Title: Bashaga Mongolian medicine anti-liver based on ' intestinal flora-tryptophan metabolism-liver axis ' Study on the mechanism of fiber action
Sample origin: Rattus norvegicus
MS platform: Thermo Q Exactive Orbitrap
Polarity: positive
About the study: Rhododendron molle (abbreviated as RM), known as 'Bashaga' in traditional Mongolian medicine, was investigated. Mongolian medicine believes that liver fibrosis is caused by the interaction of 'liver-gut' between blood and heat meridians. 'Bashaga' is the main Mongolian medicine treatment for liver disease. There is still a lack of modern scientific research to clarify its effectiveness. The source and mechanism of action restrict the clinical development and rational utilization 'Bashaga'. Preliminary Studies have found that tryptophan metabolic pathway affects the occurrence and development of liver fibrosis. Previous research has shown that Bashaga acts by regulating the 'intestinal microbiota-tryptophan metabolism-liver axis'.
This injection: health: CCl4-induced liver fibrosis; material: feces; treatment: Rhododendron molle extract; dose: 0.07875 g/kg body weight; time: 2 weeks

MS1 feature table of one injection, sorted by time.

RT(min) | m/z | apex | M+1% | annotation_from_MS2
2.76 | 130.0501 | 3.6e6 | - |
2.76 | 299.1602 | 3.3e6 | - |
2.76 | 156.0656 | 2.6e6 | - |
2.76 | 232.1544 | 2.5e6 | - |
2.80 | 182.0814 | 4.0e7 | 9 | Tyrosine, C9H11NO3 [M+H]+
2.80 | 136.0759 | 1.6e7 | 11 |
2.80 | 165.0548 | 1.5e7 | 10 | C9H9O3+
2.80 | 204.1345 | 1.2e7 | 9 | C8H18N3O3+
2.80 | 136.0620 | 7.1e6 | - |
2.80 | 252.1092 | 7.1e6 | - | C10H14N5O3+
2.80 | 123.0444 | 4.9e6 | - |
2.80 | 147.0442 | 3.4e6 | - |
2.83 | 196.0970 | 4.1e7 | 11 | C10H14NO3+
2.83 | 174.1239 | 2.4e7 | 8 | C7H16N3O2+
2.83 | 276.1079 | 7.0e6 | 13 |
2.83 | 434.1891 | 5.7e6 | 19 |
2.83 | 209.1286 | 5.5e6 | 12 |
2.83 | 152.0569 | 4.4e6 | - |
2.83 | 190.1439 | 3.3e6 | - |
2.83 | 230.1137 | 3.1e6 | - |
2.83 | 239.1391 | 2.9e6 | 17 |
2.83 | 144.0657 | 2.6e6 | - |
2.83 | 167.1181 | 2.6e6 | - |
2.83 | 138.0550 | 2.5e6 | - |
2.86 | 132.1021 | 1.1e8 | 7 |
2.86 | 184.0606 | 1.0e7 | 8 |
2.86 | 150.0915 | 6.2e6 | - |
2.86 | 166.0501 | 3.6e6 | - |
2.86 | 362.1599 | 3.3e6 | 20 |
2.86 | 355.1866 | 2.5e6 | - |
2.90 | 127.0505 | 5.9e6 | - | Thymine, C5H6N2O2 [M+H]+
2.90 | 210.1126 | 4.4e6 | 10 | C11H16NO3+
2.90 | 174.1491 | 4.4e6 | - |
2.90 | 269.1497 | 3.1e6 | 12 |
2.97 | 226.1075 | 1.5e7 | 12 | C11H16NO4+
2.97 | 158.0814 | 1.0e7 | 8 | C7H12NO3+
3.01 | 120.0811 | 8.4e7 | 9 |
3.01 | 166.0865 | 6.4e7 | 10 | Phenylalanine, C9H11NO2 [M+H]+
3.01 | 113.9641 | 3.6e7 | 2 |
3.01 | 223.1443 | 1.3e7 | 12 |
3.01 | 182.9854 | 9.9e6 | - |
3.01 | 283.1653 | 4.7e6 | - |
3.01 | 336.1555 | 3.7e6 | 17 |
3.01 | 118.0655 | 3.3e6 | - |
3.04 | 220.1181 | 1.1e7 | 10 | pantothenic acid, C9H17NO5 [M+H]+
3.04 | 346.1651 | 6.8e6 | - |
3.04 | 128.1437 | 4.0e6 | - | C8H18N+
3.04 | 229.1548 | 2.6e6 | - |
3.08 | 271.1654 | 2.2e7 | 14 |
3.11 | 295.1654 | 1.2e7 | 15 |
3.11 | 162.0552 | 7.0e6 | 11 | C9H8NO2+
3.11 | 240.1232 | 6.4e6 | 12 | C12H18NO4+
3.11 | 208.0607 | 4.0e6 | - | C10H10NO4+
3.15 | 188.0709 | 1.5e7 | 11 |
3.15 | 205.0975 | 4.9e6 | - | Tryptophan, C11H12N2O2 [M+H]+
3.18 | 325.1760 | 1.3e7 | 15 |
3.18 | 310.1474 | 5.9e6 | - |
3.18 | 309.1811 | 3.7e6 | 16 |
3.18 | 197.1288 | 3.1e6 | - | C10H17N2O2+
3.18 | 102.0344 | 3.0e6 | - |
3.18 | 297.1811 | 2.7e6 | 15 |
3.18 | 143.0397 | 2.6e6 | - |
3.26 | 144.0810 | 5.4e6 | - | C10H10N+
3.33 | 258.2065 | 5.1e6 | 14 | C14H28NO3+
3.36 | 162.0550 | 4.4e7 | 10 | C9H8NO2+
3.36 | 208.0605 | 3.3e7 | 11 | C10H10NO4+
3.36 | 122.0967 | 1.2e7 | 8 | C8H12N+
3.36 | 124.0872 | 5.2e6 | - |
3.40 | 130.1592 | 3.2e8 | 9 |
3.40 | 154.9904 | 5.6e7 | 4 |
3.40 | 190.0500 | 6.0e6 | 9 | C10H8NO3+
3.40 | 303.0063 | 5.8e6 | - |
3.40 | 439.1863 | 5.1e6 | 28 |
3.40 | 169.9775 | 5.1e6 | - |
3.40 | 172.5201 | 4.6e6 | 14 |
3.40 | 139.9880 | 3.9e6 | - |
3.40 | 152.9951 | 3.4e6 | - |
3.40 | 476.3067 | 2.9e6 | - |
3.40 | 165.9831 | 2.6e6 | - |
3.51 | 135.1170 | 5.0e6 | - |
3.51 | 365.2324 | 4.9e6 | 23 |
3.51 | 227.1279 | 4.1e6 | - | C12H19O4+
3.51 | 179.0704 | 4.0e6 | - |
3.51 | 340.0842 | 2.7e6 | - |
3.51 | 326.1049 | 2.6e6 | - |
3.54 | 468.3071 | 3.4e6 | 25 |
3.54 | 679.5113 | 2.9e6 | 43 |
3.58 | 192.0657 | 1.4e7 | 10 | C10H10NO3+
3.58 | 146.0602 | 9.7e6 | 10 | C9H8NO+
3.58 | 453.3438 | 4.8e6 | 48 |
3.58 | 396.8018 | 4.3e6 | - |
3.58 | 198.1279 | 3.0e6 | - | C14H16N+
3.58 | 193.1226 | 3.0e6 | 11 |
3.58 | 340.2596 | 2.9e6 | 34 |
3.61 | 110.0205 | 1.9e7 | - |
3.65 | 595.3490 | 9.6e7 | 38 |
3.65 | 593.3334 | 6.2e6 | 32 |
3.65 | 203.1432 | 5.6e6 | 13 | C14H19O+
3.65 | 249.1486 | 5.0e6 | - | C15H21O3+
3.65 | 159.1170 | 4.8e6 | - |
3.65 | 364.2329 | 3.4e6 | - |
3.65 | 221.1537 | 2.9e6 | - |
3.65 | 331.1540 | 2.7e6 | - |
3.68 | 267.1591 | 4.6e6 | - |
3.68 | 452.3117 | 3.8e6 | - |
3.72 | 164.0707 | 1.9e7 | 9 | C9H10NO2+
3.76 | 180.1020 | 4.4e6 | 8 | C10H14NO2+
3.76 | 281.1173 | 3.6e6 | - |
3.79 | 295.0966 | 9.6e6 | 19 |
3.79 | 313.1071 | 8.9e6 | 20 |
3.79 | 305.1860 | 5.8e6 | - |
3.79 | 397.3064 | 3.9e6 | 26 | C22H41N2O4+
3.79 | 348.1443 | 3.1e6 | - |
3.83 | 172.2061 | 4.6e6 | - |
3.86 | 381.3112 | 1.6e7 | 22 |
3.86 | 244.2272 | 3.3e6 | - | C14H30NO2+
3.86 | 393.2749 | 3.0e6 | - | C22H37N2O4+
3.86 | 417.3322 | 2.9e6 | 26 | C22H45N2O5+
3.86 | 369.2253 | 2.7e6 | 19 |
3.90 | 401.3375 | 6.1e6 | 23 | C22H45N2O4+
3.93 | 377.2798 | 3.4e6 | 21 |
4.01 | 345.1697 | 7.0e6 | 20 | C20H25O5+
4.01 | 432.2415 | 2.7e6 | 19 |
4.01 | 363.1801 | 2.5e6 | - |
4.04 | 395.2904 | 3.7e7 | 22 |
4.04 | 148.0758 | 7.5e6 | - |
4.04 | 399.3218 | 7.4e6 | - | C22H43N2O4+
4.11 | 383.3266 | 2.0e7 | 23 | C22H43N2O3+
4.11 | 327.2317 | 5.2e6 | 21 |
4.11 | 365.3162 | 4.8e6 | 22 |
4.11 | 345.2424 | 4.7e6 | 28 | C22H33O3+
4.11 | 375.3217 | 2.7e6 | 21 |
4.15 | 379.2953 | 9.4e7 | 22 |
4.15 | 361.2848 | 3.7e6 | 24 |
4.15 | 387.2528 | 2.7e6 | 22 |
4.19 | 359.3267 | 4.2e6 | 21 | C20H43N2O3+
4.19 | 455.3153 | 3.2e6 | 32 | C29H43O4+
4.19 | 111.0206 | 3.2e6 | - |
4.22 | 200.2373 | 1.3e9 | 14 | C13H30N+
4.22 | 462.4627 | 4.9e6 | 33 |
4.22 | 435.4436 | 4.8e6 | 30 |
4.22 | 201.2352 | 2.6e6 | 16 |
4.26 | 389.2684 | 1.5e7 | 27 | C24H37O4+
4.26 | 371.2579 | 1.2e7 | 27 |
4.26 | 353.2473 | 5.5e6 | 25 |
4.26 | 407.2792 | 3.1e6 | - |
4.26 | 200.2498 | 3.1e6 | - |
4.26 | 405.2636 | 2.5e6 | 34 |
4.30 | 473.3261 | 4.3e6 | 26 | C29H45O5+
4.30 | 363.2528 | 3.9e6 | 29 |
4.30 | 401.3371 | 3.6e6 | 23 |
4.30 | 293.2109 | 3.5e6 | 21 |
4.30 | 311.2214 | 3.1e6 | - | C18H31O4+
4.30 | 408.3945 | 3.1e6 | - |
4.30 | 363.3004 | 2.8e6 | 26 |
4.30 | 427.2666 | 2.7e6 | - |
4.37 | 307.2015 | 2.4e7 | 17 |
4.37 | 329.1834 | 4.5e6 | 20 |
4.40 | 381.3110 | 3.5e7 | 22 |
4.44 | 385.3424 | 1.6e7 | 22 | C22H45N2O3+
4.44 | 441.3363 | 3.8e6 | 33 | C29H45O3+
4.44 | 297.2424 | 2.9e6 | - |
4.44 | 279.2318 | 2.9e6 | - |
4.47 | 110.0204 | 1.0e7 | - |
4.47 | 111.0206 | 4.0e6 | - |
4.47 | 333.2423 | 3.3e6 | 20 | C21H33O3+
4.62 | 373.2735 | 3.8e8 | 26 |
4.62 | 355.2629 | 2.8e8 | 25 | C24H35O2+
4.62 | 391.2840 | 3.4e7 | 28 |
4.62 | 337.2523 | 2.4e7 | 28 | C24H33O+
4.62 | 817.5812 | 8.0e6 | 55 |
4.62 | 431.2766 | 7.8e6 | 25 |
4.62 | 343.2631 | 6.7e6 | 26 | C23H35O2+
4.62 | 469.2947 | 5.7e6 | 54 |
4.62 | 159.1169 | 4.5e6 | - | C12H15+
4.62 | 313.2159 | 3.8e6 | 18 |
4.62 | 632.4117 | 3.3e6 | - |
4.62 | 249.1848 | 2.9e6 | - | C16H25O2+
4.62 | 489.3204 | 2.9e6 | 27 |
4.62 | 448.7813 | 2.9e6 | 53 |
4.62 | 345.2787 | 2.7e6 | - |
4.62 | 319.2420 | 2.6e6 | - |
4.62 | 243.1015 | 2.5e6 | - |
4.65 | 285.6642 | 1.5e7 | 36 |
4.65 | 274.2739 | 1.1e7 | 18 |
4.65 | 260.2584 | 6.4e6 | 18 |
4.65 | 431.3156 | 3.5e6 | 30 |
4.65 | 359.1488 | 3.1e6 | - |
4.65 | 383.3267 | 3.1e6 | 31 | C22H43N2O3+
4.65 | 347.2217 | 3.0e6 | 25 |
4.65 | 413.3047 | 2.9e6 | - |
4.65 | 407.2791 | 2.7e6 | 23 |
4.65 | 365.3163 | 2.6e6 | 28 |
4.73 | 228.2686 | 1.0e7 | 18 | C15H34N+
4.73 | 177.0547 | 2.9e6 | - |
4.76 | 316.2846 | 1.2e7 | 19 |
4.76 | 275.1277 | 2.8e6 | - | C16H19O4+
4.76 | 298.2740 | 2.7e6 | - |
4.80 | 441.3364 | 5.2e6 | 34 | C29H45O3+
4.80 | 209.1537 | 3.3e6 | - | C13H21O2+
